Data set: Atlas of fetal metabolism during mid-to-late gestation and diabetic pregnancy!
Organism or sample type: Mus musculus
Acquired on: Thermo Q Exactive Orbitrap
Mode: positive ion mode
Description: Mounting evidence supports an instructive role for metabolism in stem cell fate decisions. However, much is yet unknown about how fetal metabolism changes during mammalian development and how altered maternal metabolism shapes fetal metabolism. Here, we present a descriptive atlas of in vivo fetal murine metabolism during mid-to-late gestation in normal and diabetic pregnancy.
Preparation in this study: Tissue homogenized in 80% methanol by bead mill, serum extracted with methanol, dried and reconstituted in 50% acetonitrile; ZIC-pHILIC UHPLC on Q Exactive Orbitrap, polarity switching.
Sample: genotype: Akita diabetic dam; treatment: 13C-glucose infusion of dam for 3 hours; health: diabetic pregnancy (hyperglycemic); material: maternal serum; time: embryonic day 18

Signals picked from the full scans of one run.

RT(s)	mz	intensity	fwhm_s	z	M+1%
1295	216.1225	3.9e3	91	-	-
1299	212.1752	4.5e4	155	-	-
1299	198.0159	6.0e3	237	-	-
1299	171.0882	5.9e3	42	-	-
1299	147.1010	4.1e3	45	-	-
1299	335.1560	3.7e3	42	-	-
1302	171.1122	3.9e5	387	-	-
1302	212.0591	3.7e4	38	-	-
1302	76.0397	2.5e4	317	-	-
1302	313.9534	9.7e3	240	-	-
1302	516.8550	5.4e3	194	-	-
1302	112.0756	5.1e3	273	-	-
1302	175.9893	4.8e3	105	-	-
1302	117.1385	3.8e3	31	-	-
1302	187.1070	3.7e3	52	-	-
1306	260.9420	7.9e3	223	-	-
1306	180.1012	4.0e3	45	-	-
1306	335.9432	3.7e3	31	-	-
1309	222.9453	1.2e4	251	-	-
1309	163.0747	4.4e3	52	-	-
1309	294.0545	4.1e3	45	-	-
1313	250.9931	8.4e4	240	-	-
1313	118.0054	7.9e3	244	-	-
1313	215.1016	5.5e3	261	-	-
1313	336.9508	5.3e3	183	-	-
1313	254.0625	5.2e3	155	-	-
1313	188.0912	4.2e3	66	-	-
1316	119.0394	1.4e5	307	-	-
1316	174.0003	4.9e4	240	-	-
1316	173.0163	4.8e4	233	-	-
1316	233.9667	3.4e4	246	-	-
1316	160.0598	5.6e3	186	-	-
1316	123.1166	5.6e3	301	-	-
1316	271.0891	5.6e3	183	-	-
1316	152.0700	5.6e3	251	-	-
1316	205.1176	5.3e3	244	-	-
1316	118.1001	4.6e3	38	-	-
1316	178.9555	4.5e3	202	-	-
1316	176.9609	4.3e3	152	-	-
1316	101.0710	4.2e3	74	-	-
1316	110.0600	4.2e3	83	-	-
1316	268.1027	4.0e3	66	-	-
1316	155.1424	3.7e3	28	-	-
1320	199.9794	1.6e4	236	-	-
1320	347.9797	1.0e4	235	-	-
1320	222.9131	6.6e3	176	-	-
1320	199.9969	6.5e3	219	-	-
1320	118.0521	4.1e3	87	-	-
1320	349.0658	3.9e3	48	-	-
1323	273.9588	1.1e5	254	-	-
1323	251.9771	4.2e4	260	-	-
1323	212.1365	1.1e4	102	-	-
1323	282.9239	1.1e4	230	-	-
1323	251.9922	8.3e3	219	-	-
1323	308.0895	6.0e3	230	-	-
1323	145.0490	5.8e3	244	-	-
1323	177.1479	5.1e3	223	-	-
1323	252.9769	4.7e3	198	-	-
1323	331.0005	4.3e3	28	-	-
1323	338.9067	3.9e3	41	-	-
1327	197.0162	1.3e5	265	-	-
1327	351.9357	7.4e4	260	-	-
1327	195.9822	5.6e4	251	-	-
1327	277.9563	2.4e4	257	-	-
1327	216.0470	2.1e4	258	-	-
1327	294.0237	1.5e4	240	-	-
1327	257.9663	1.3e4	257	-	-
1327	174.0127	1.2e4	226	-	-
1327	450.0085	9.1e3	260	-	-
1327	355.9445	7.6e3	216	-	-
1327	375.9017	7.4e3	247	-	-
1327	137.0805	6.7e3	301	-	-
1327	200.9500	6.2e3	241	-	-
1327	253.9661	6.0e3	212	-	-
1327	138.0545	5.6e3	287	-	-
1327	394.9665	5.5e3	218	-	-
1327	96.0238	4.9e3	90	-	-
1327	143.0697	4.6e3	80	-	-
1327	376.8998	4.1e3	41	-	-
1327	216.1589	3.7e3	24	-	-
1330	346.9804	6.4e4	246	-	-
1330	212.0112	4.2e4	79	-	-
1330	145.0183	2.3e4	355	-	-
1330	95.0397	1.5e4	222	-	-
1330	139.0289	1.3e4	222	-	-
1330	212.0719	1.2e4	83	-	-
1330	360.9006	9.0e3	240	-	-
1330	252.9898	5.8e3	194	-	-
1330	187.0958	4.8e3	42	-	-
1330	199.0133	4.5e3	83	-	-
1330	174.0755	4.4e3	28	-	-
1330	235.9560	3.9e3	56	-	-
1333	156.0022	1.9e4	233	-	-
1333	277.9681	7.9e3	215	-	-
1333	511.8997	6.3e3	201	-	-
1333	466.9259	5.4e3	165	-	-
1333	294.0549	4.0e3	24	-	-
1337	274.9929	5.2e4	260	-	-
1337	142.0051	2.9e4	258	-	-
1337	195.9765	2.2e4	204	-	-
1337	200.9314	1.3e4	193	-	-
1337	462.8805	7.2e3	240	-	-
1337	182.0283	6.8e3	236	-	-
1337	164.0240	5.7e3	176	-	-
1340	269.0035	3.5e4	204	-	-
1340	121.0186	2.8e4	236	-	-
1340	162.0448	1.3e4	247	-	-
1340	352.9698	1.1e4	253	-	-
1340	212.0501	9.3e3	108	-	-
1340	331.9426	7.7e3	223	-	-
1340	138.0700	7.4e3	244	-	-
1340	437.8938	7.4e3	230	-	-
1340	334.9594	7.2e3	236	-	-
1340	81.0174	7.1e3	331	-	-
1340	421.3199	6.2e3	311	-	-
1340	188.0240	5.6e3	130	-	-
1340	460.8602	5.2e3	98	-	-
1340	221.9787	5.2e3	219	-	-
1340	159.1012	4.9e3	79	-	-
1340	141.0653	4.4e3	59	-	-
1340	157.9999	4.3e3	45	-	-
1340	279.0921	4.3e3	59	-	-
1344	212.0804	1.1e4	13	-	-
1344	191.0268	7.7e3	186	-	-
1344	185.0916	5.1e3	108	-	-
1344	196.1171	4.3e3	59	-	-
1344	147.1011	3.7e3	21	-	-
1347	155.9896	1.1e4	260	-	-
1347	186.1062	5.4e3	229	-	-
1351	134.0444	5.4e3	133	-	-
1351	224.0747	5.0e3	115	-	-
1354	198.0964	1.5e4	335	-	-
1354	400.8807	1.1e4	262	-	-
1358	106.9716	8.2e3	272	-	-
1358	178.9923	5.0e3	129	-	-
1361	256.0578	5.4e4	270	-	-
1361	212.1305	3.7e4	40	-	-
1361	212.0325	2.2e4	281	-	-
1361	135.0663	1.8e4	324	-	-
1361	126.0523	1.6e4	254	-	-
1361	536.8606	1.3e4	253	-	-
1361	340.0399	1.0e4	38	-	-
1361	203.0520	8.5e3	292	-	-
1361	159.9952	7.7e3	31	-	-
1361	212.1382	7.6e3	41	-	-
1361	129.0907	6.3e3	301	-	-
1361	250.8908	6.2e3	14	-	-
1364	166.9744	1.7e4	274	-	-
1364	296.0503	1.4e4	51	-	-
1364	218.9354	1.0e4	55	-	-
1364	140.9586	1.0e4	31	-	-
1368	257.1521	7.7e4	271	-	-
1368	212.0617	4.7e4	54	-	-
1368	212.1734	3.4e4	34	-	-
1368	339.2626	1.5e4	34	-	-
1368	428.2736	1.1e4	40	-	-
1368	113.0596	7.4e3	311	-	-
1368	496.8679	7.3e3	239	-	-
1368	347.9644	7.0e3	246	-	-
1371	284.1955	4.0e4	317	1	17
1371	122.0810	3.8e4	342	-	-
1371	452.8785	3.2e4	239	-	-
1371	212.0798	1.5e4	44	-	-
1371	744.5344	1.2e4	34	-	-
1371	381.2958	1.1e4	30	-	-
1371	353.2647	9.5e3	27	-	-
1371	310.1997	9.2e3	41	-	-
1371	460.2675	8.4e3	24	-	-
1371	170.1534	8.3e3	44	-	-
1371	126.0547	8.2e3	268	-	-
1371	257.2658	8.0e3	41	-	-
1371	278.9020	7.5e3	44	-	-
1375	375.9355	4.1e4	260	-	-
1375	318.9374	1.8e4	55	-	-
1375	311.9435	1.8e4	249	-	-
1375	221.0161	1.1e4	291	-	-
1375	432.8844	1.1e4	34	-	-
1375	230.2104	8.2e3	34	-	-
1375	244.1170	7.8e3	24	-	-
1375	271.2256	7.7e3	24	-	-
1375	412.8855	6.5e3	189	-	-
1375	181.1217	6.2e3	28	-	-
1375	190.1432	6.0e3	314	-	-
1378	212.0858	4.3e4	299	-	-
1378	370.9805	2.8e4	37	-	-
1378	373.9434	2.7e4	252	-	-
1378	258.2416	2.2e4	37	-	-
1378	545.9965	2.2e4	44	-	-
1378	212.1168	1.4e4	34	-	-
1378	256.9824	1.4e4	263	-	-
1378	216.1951	1.1e4	41	-	-
1378	258.2053	1.1e4	37	-	-
1378	257.2210	1.1e4	37	-	-
1378	251.1744	9.9e3	30	-	-
1378	102.0130	8.2e3	320	-	-
1378	299.2569	8.1e3	24	-	-
1381	290.2677	8.2e4	37	1	19
1381	432.2362	8.1e4	41	1	31
1381	278.2103	6.3e4	37	1	18
1381	212.1269	4.8e4	51	-	-
